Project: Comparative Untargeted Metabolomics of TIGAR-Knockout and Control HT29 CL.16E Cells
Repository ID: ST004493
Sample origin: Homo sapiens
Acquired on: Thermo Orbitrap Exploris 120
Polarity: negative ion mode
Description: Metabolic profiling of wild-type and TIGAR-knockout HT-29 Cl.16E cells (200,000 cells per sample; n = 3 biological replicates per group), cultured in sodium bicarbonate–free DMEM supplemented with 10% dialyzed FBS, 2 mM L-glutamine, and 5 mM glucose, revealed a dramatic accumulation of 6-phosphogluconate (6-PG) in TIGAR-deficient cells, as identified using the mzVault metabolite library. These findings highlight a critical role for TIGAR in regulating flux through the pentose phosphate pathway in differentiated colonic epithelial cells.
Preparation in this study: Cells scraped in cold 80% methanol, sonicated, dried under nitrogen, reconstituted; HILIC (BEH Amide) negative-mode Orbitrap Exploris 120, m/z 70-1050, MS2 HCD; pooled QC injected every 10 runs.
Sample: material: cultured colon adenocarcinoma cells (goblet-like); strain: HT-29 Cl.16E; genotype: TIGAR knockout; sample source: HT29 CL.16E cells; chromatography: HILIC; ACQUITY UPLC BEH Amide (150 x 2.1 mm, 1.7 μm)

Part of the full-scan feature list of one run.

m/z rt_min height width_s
101.0357 3.69 8.6e5 4
324.1567 3.69 7.6e5 3
316.0960 3.69 6.0e5 3
642.0738 3.69 5.8e5 3
131.0350 3.69 5.4e5 3
268.1304 3.69 5.2e5 2
171.0664 3.69 5.0e5 5
126.0197 3.69 2.4e6 5
144.0303 3.69 2.3e6 5
463.0962 3.69 2.1e6 3
87.0452 3.69 2.0e6 2
304.0247 3.69 1.5e6 2
310.1410 3.69 1.2e6 5
82.0298 3.69 1.1e6 5
495.9983 3.69 1.0e6 3
137.9406 3.69 9.3e5 4
279.0623 3.69 9.2e5 2
169.0618 3.69 9.2e5 3
362.0822 3.69 9.1e5 2
155.0827 3.69 8.5e5 2
173.0568 3.69 7.7e5 4
371.9973 3.69 7.3e5 4
249.0187 3.69 7.3e5 1
144.0667 3.69 6.8e5 2
250.9817 3.69 4.7e5 2
261.0552 3.70 3.6e6 4
134.0473 3.70 2.7e6 5
272.0348 3.70 2.1e6 3
257.9885 3.70 1.9e6 4
313.1407 3.70 1.6e6 2
342.0777 3.70 1.6e6 4
435.0284 3.70 1.6e6 3
342.0245 3.70 1.4e6 2
259.0131 3.70 1.4e6 2
345.0869 3.70 1.2e6 1
461.0804 3.70 1.1e6 1
358.0695 3.70 1.0e6 3
123.9021 3.70 9.9e5 7
212.0754 3.70 9.2e5 4
163.0249 3.70 9.2e5 3
473.9978 3.70 8.8e5 2
561.1680 3.70 8.1e5 2
215.0563 3.70 8.1e5 4
267.0543 3.70 6.9e5 4
493.9622 3.70 6.6e5 1
431.1489 3.70 6.6e5 5
307.9745 3.70 5.9e5 3
454.2305 3.70 5.5e5 1
171.0412 3.70 4.8e5 5
328.1515 3.70 4.7e5 2
258.0732 3.70 5.9e6 4
398.1040 3.70 5.6e6 4
369.1775 3.70 5.5e6 2
137.0164 3.70 5.5e6 4
652.0326 3.70 5.4e6 2
116.0506 3.70 3.2e6 3
464.0803 3.70 3.2e6 2
187.0724 3.70 3.2e6 2
452.9922 3.70 2.6e6 3
200.0235 3.70 2.4e6 2
328.9009 3.70 2.4e6 2
326.9038 3.70 2.1e6 2
491.9639 3.70 1.7e6 2
127.0135 3.70 1.7e6 2
322.1146 3.70 1.6e6 2
504.0865 3.70 1.5e6 4
387.0599 3.70 1.4e6 2
191.9974 3.70 1.3e6 1
490.9657 3.70 1.3e6 2
243.0624 3.70 1.3e6 2
489.9668 3.70 1.3e6 2
328.0453 3.70 1.3e6 1
437.0256 3.70 1.3e6 3
270.0733 3.70 1.2e6 3
240.0434 3.70 1.1e6 2
288.0726 3.70 1.1e6 2
246.0620 3.70 1.1e6 3
195.0412 3.70 1.1e6 4
266.0341 3.70 1.0e6 2
314.0834 3.70 1.0e6 3
399.0695 3.70 1.0e6 2
659.0244 3.70 9.9e5 2
257.0893 3.70 9.8e5 2
234.0095 3.70 9.5e5 2
373.1012 3.70 9.3e5 4
147.0300 3.70 8.7e5 4
685.2010 3.70 8.6e5 2
278.0453 3.70 8.6e5 2
333.0500 3.70 7.5e5 2
506.1021 3.70 7.3e5 3
497.9950 3.70 7.3e5 3
356.0934 3.70 7.3e5 3
311.1689 3.70 6.9e5 2
456.9851 3.70 6.8e5 3
442.1415 3.70 6.4e5 3
133.0143 3.70 6.3e5 4
517.1182 3.70 5.9e5 1
434.1043 3.70 5.9e5 2
393.1219 3.70 5.4e5 1
155.0286 3.70 5.2e5 4
173.0819 3.70 5.1e5 2
240.0281 3.70 5.1e5 5
110.0360 3.70 4.9e5 3
160.0075 3.70 4.6e5 6
118.0663 3.71 5.4e6 2
125.0164 3.71 3.8e6 3
454.9887 3.71 2.0e6 3
201.0271 3.71 1.9e6 3
397.0725 3.71 1.4e6 2
291.0407 3.71 1.4e6 2
348.1327 3.71 1.3e6 3
159.0299 3.71 1.2e6 3
488.9691 3.71 1.2e6 3
252.0627 3.71 9.7e5 2
405.1545 3.71 9.6e5 2
358.1089 3.71 8.9e5 3
178.0438 3.71 8.1e5 2
255.0877 3.71 7.2e5 1
78.9589 3.71 7.1e5 1
186.0773 3.71 6.2e5 7
550.0919 3.71 5.0e5 3
344.0930 3.71 4.9e5 3
74.0248 3.71 5.9e6 2
113.0357 3.71 5.5e6 2
185.0221 3.71 4.1e6 2
376.0801 3.71 3.2e6 3
98.0248 3.71 2.8e6 3
182.0321 3.71 2.0e6 2
203.0822 3.71 1.7e6 4
84.0455 3.71 1.5e6 2
472.0005 3.71 1.4e6 2
191.0245 3.71 1.2e6 2
226.0277 3.71 1.1e6 3
432.0231 3.71 1.0e6 2
240.0627 3.71 9.9e5 3
129.0194 3.71 9.8e5 4
141.0194 3.71 7.8e5 4
155.0463 3.71 6.9e5 5
270.0540 3.71 6.7e5 3
114.0197 3.71 5.8e5 2
163.0595 3.72 5.6e6 4
104.0354 3.72 2.2e6 2
200.0240 3.72 2.0e6 4
339.1993 3.72 1.4e6 4
423.0486 3.72 9.3e5 3
194.9060 3.72 8.1e5 6
498.9934 3.72 7.4e5 2
168.9894 3.72 7.3e5 4
302.0649 3.72 7.1e5 2
347.0548 3.72 7.1e5 4
357.0773 3.72 6.0e5 4
402.0891 3.72 4.9e5 3
352.0273 3.72 2.7e6 5
377.0656 3.72 2.0e6 2
240.0224 3.72 1.3e6 4
309.1012 3.72 1.2e6 4
167.0463 3.72 1.0e6 2
640.0769 3.72 6.7e5 3
301.0138 3.72 6.6e5 2
188.0564 3.72 6.6e5 3
95.9761 3.72 6.6e5 3
334.0351 3.72 5.2e5 2
245.0780 3.72 5.5e6 2
213.0172 3.72 4.1e6 3
203.0866 3.72 3.4e6 5
255.9915 3.72 2.8e6 4
371.1043 3.72 2.7e6 4
215.0675 3.72 2.2e6 2
400.1010 3.72 2.2e6 4
105.0194 3.72 1.8e6 2
305.0562 3.72 1.5e6 4
300.0679 3.72 1.4e6 4
242.0783 3.72 1.3e6 4
195.0511 3.72 1.3e6 4
204.0878 3.72 1.3e6 1
346.1169 3.72 1.2e6 4
274.0505 3.72 1.1e6 4
469.1414 3.72 1.1e6 4
325.1845 3.72 9.8e5 5
277.0963 3.72 9.4e5 3
304.1072 3.72 8.5e5 4
344.0747 3.72 8.4e5 4
374.1386 3.72 7.7e5 2
295.0856 3.72 7.5e5 4
309.0432 3.72 7.0e5 4
335.0806 3.72 6.3e5 4
194.0572 3.72 6.2e5 4
142.0510 3.72 5.9e5 4
232.9248 3.72 5.9e5 4
230.0438 3.72 5.7e5 2
187.0613 3.72 5.0e5 3
350.1298 3.72 4.7e5 3
238.0253 3.73 2.6e6 4
112.0517 3.73 1.7e6 11
190.0357 3.73 1.4e6 1
375.1436 3.73 1.3e6 4
215.0143 3.73 1.2e6 3
259.0395 3.73 1.1e6 5
92.9280 3.73 8.3e5 3
473.1807 3.73 6.9e5 3
359.0741 3.73 6.6e5 3
327.0674 3.73 6.0e5 4
296.1253 3.73 5.8e5 3
185.0568 3.73 2.9e6 2
260.0236 3.73 1.8e6 2
281.2487 3.73 1.2e6 47
208.9347 3.73 1.2e6 2
425.1230 3.73 9.0e5 4
72.9931 3.74 3.9e6 11
349.0567 3.74 2.6e6 2
145.0143 3.74 2.0e6 3
212.0678 3.74 1.8e6 4
274.0698 3.74 1.5e6 4
100.9337 3.74 1.3e6 4
351.0538 3.74 1.3e6 1
270.1097 3.74 1.0e6 2
363.1113 3.74 6.4e5 4
130.0146 3.74 6.0e5 2
319.0161 3.74 5.8e5 6
237.0915 3.74 5.6e6 2
152.9959 3.74 1.9e6 2
306.0832 3.74 1.4e6 2
322.1411 3.74 7.0e5 4
390.0065 3.74 5.5e5 3
97.0407 3.74 4.7e5 5
162.9580 3.75 4.9e6 6
129.0325 3.75 1.6e6 1
295.0340 3.75 1.4e6 2
185.9940 3.75 1.3e6 2
382.9945 3.75 8.6e5 1
176.0565 3.75 6.1e5 2
187.9910 3.75 5.5e5 2
500.0818 3.75 5.1e5 2
384.9909 3.75 5.0e5 2
227.9606 3.75 2.5e6 2
257.0779 3.75 9.8e5 2
491.1702 3.75 7.0e5 2
449.0804 3.75 6.8e5 2
288.1202 3.76 3.7e6 2
183.0663 3.76 2.6e6 2
321.0638 3.76 2.0e6 3
150.0173 3.76 1.6e6 2
430.0840 3.76 1.2e6 2
176.9861 3.76 8.0e5 2
144.0667 3.76 5.5e5 2
165.9912 3.76 5.1e5 2
313.0234 3.76 2.1e6 2
168.9813 3.76 1.0e6 2
203.0674 3.76 9.2e5 1
332.0448 3.76 9.0e5 5
602.3312 3.76 8.7e5 3
239.0036 3.76 7.3e5 1
152.5347 3.76 5.1e5 3
117.0194 3.77 2.3e6 3
279.0530 3.77 1.6e6 2
132.0303 3.77 9.1e5 2
226.0834 3.77 8.6e5 5
96.9774 3.77 6.2e5 2
434.2140 3.77 6.1e5 2
162.0422 3.77 2.7e6 1
304.0722 3.77 8.3e5 2
484.7771 3.77 5.8e5 2
355.1617 3.77 1.6e6 2
256.0399 3.77 1.1e6 3
537.0845 3.77 1.0e6 2
162.9580 3.78 4.9e6 2
119.0170 3.78 4.1e6 8
214.0292 3.78 2.7e6 2
601.3279 3.78 2.6e6 3
113.0357 3.78 1.2e6 3
153.0670 3.78 6.7e5 3
325.0380 3.78 1.4e6 2
149.0357 3.78 1.1e6 3
143.0462 3.78 7.2e5 4
347.0193 3.78 6.2e5 2
76.9700 3.79 5.0e6 2
180.0779 3.79 4.2e6 3
326.0221 3.79 9.3e5 2
579.1298 3.79 8.1e5 2
384.9710 3.79 5.6e5 21
96.9601 3.79 5.5e5 2
252.0184 3.79 5.4e5 2
517.0711 3.79 4.8e5 2
88.0404 3.79 3.0e6 1
149.0456 3.79 1.9e6 1
154.9656 3.79 1.9e6 2
348.0033 3.79 6.7e5 1
139.0513 3.79 5.6e5 3
203.0673 3.80 3.5e6 1
125.0357 3.80 2.8e6 3
580.1140 3.80 1.6e6 2
328.0229 3.80 1.3e6 2
152.5165 3.80 1.0e6 2
246.0496 3.80 5.8e5 3
258.1096 3.80 8.2e5 2
181.0619 3.80 7.3e5 3
221.0667 3.80 6.8e5 2
137.0721 3.80 5.8e5 4
581.0979 3.80 5.5e5 2
112.0057 3.80 4.8e5 2
279.0294 3.80 4.7e5 2
112.9612 3.81 1.9e6 11
243.0623 3.81 1.0e6 3
80.9651 3.81 7.7e5 2
97.0044 3.81 5.6e5 2
201.0332 3.81 3.4e6 2
111.0200 3.81 3.2e6 2
287.0522 3.81 2.9e6 2
295.0243 3.81 2.2e6 2
157.0367 3.81 1.7e6 3
193.9860 3.81 7.3e5 2
136.9646 3.82 7.9e5 2
334.0352 3.82 9.8e5 2
85.0295 3.82 7.6e5 30
187.0724 3.82 6.3e5 2
173.0568 3.82 5.1e5 2
504.0863 3.83 2.2e6 2
298.0699 3.83 8.5e5 2
142.0510 3.84 5.6e5 2
185.0568 3.84 1.8e6 2
162.0561 3.85 2.6e6 4
190.0371 3.85 5.4e5 4
135.9451 3.85 1.1e6 3
116.9286 3.85 8.5e5 14
133.0143 3.85 7.1e5 4
183.0663 3.85 5.0e5 3
194.9059 3.86 8.5e5 6
154.9474 3.86 8.3e5 13
171.0663 3.86 2.9e6 2
127.0765 3.86 9.0e5 2
116.0354 3.86 8.9e5 2
80.9651 3.86 5.9e5 11
215.1038 3.86 5.3e5 4
165.0405 3.86 5.1e5 4
239.9618 3.86 4.9e5 2
119.0170 3.86 4.9e6 5
112.9611 3.87 2.1e6 8
134.0473 3.87 8.6e5 4
183.9675 3.87 1.6e6 16
114.9582 3.87 7.6e5 27
242.0436 3.87 5.8e5 3
119.0170 3.88 4.7e6 1
329.0063 3.89 1.0e6 4
74.0247 3.89 6.4e5 1
162.9580 3.89 4.9e6 3
540.0840 3.89 1.1e6 3
153.0084 3.89 1.1e6 4
352.0450 3.90 5.1e6 8
87.0087 3.90 1.3e6 11
72.9931 3.90 1.2e6 8
110.0248 3.90 9.6e5 11
305.0328 3.90 6.5e5 2
203.9972 3.90 4.7e5 4
119.0170 3.90 5.0e6 3
128.0353 3.90 4.2e6 11
519.0862 3.90 2.3e6 3
164.9550 3.90 2.1e6 4
181.0062 3.90 1.9e6 8
135.9451 3.90 1.2e6 12
370.1615 3.90 5.2e5 2
259.0394 3.91 2.9e6 13
74.0247 3.91 5.8e5 2
187.0976 3.91 1.4e6 2
243.0276 3.91 1.1e6 6
215.0674 3.92 2.5e6 2
185.0568 3.92 7.3e5 2
233.0780 3.92 4.6e5 2
199.0361 3.92 1.8e6 6
218.1034 3.93 2.9e6 1
158.0095 3.93 1.1e6 4
515.1024 3.93 7.3e5 8
115.0037 3.93 5.7e5 4
114.0197 3.93 4.8e5 6
89.0244 3.93 3.0e6 3
112.0517 3.93 1.7e6 21
98.0247 3.93 7.7e5 2
172.9579 3.93 7.6e5 14
119.0170 3.94 5.0e6 4
116.0353 3.94 6.3e5 2
162.9579 3.95 6.0e6 4
164.9549 3.95 2.0e6 2
327.0270 3.95 1.1e6 9
164.0717 3.96 4.7e6 1
306.0415 3.96 1.2e6 2
147.0451 3.97 1.7e6 1
245.0432 3.97 1.1e6 2
165.0405 3.98 7.4e5 6
162.9579 3.98 5.8e6 1
239.0594 3.98 1.4e6 3
228.0279 3.98 1.2e6 2
345.0587 3.98 8.2e5 6
218.1034 3.99 3.8e6 2
134.8947 3.99 2.6e6 2
136.8917 3.99 8.3e5 2
92.9280 3.99 7.4e5 1
152.9959 3.99 5.8e5 2
289.0613 3.99 4.7e5 2
267.0735 3.99 1.1e6 3
147.0452 4.00 2.4e6 5
305.0600 4.00 5.7e5 10
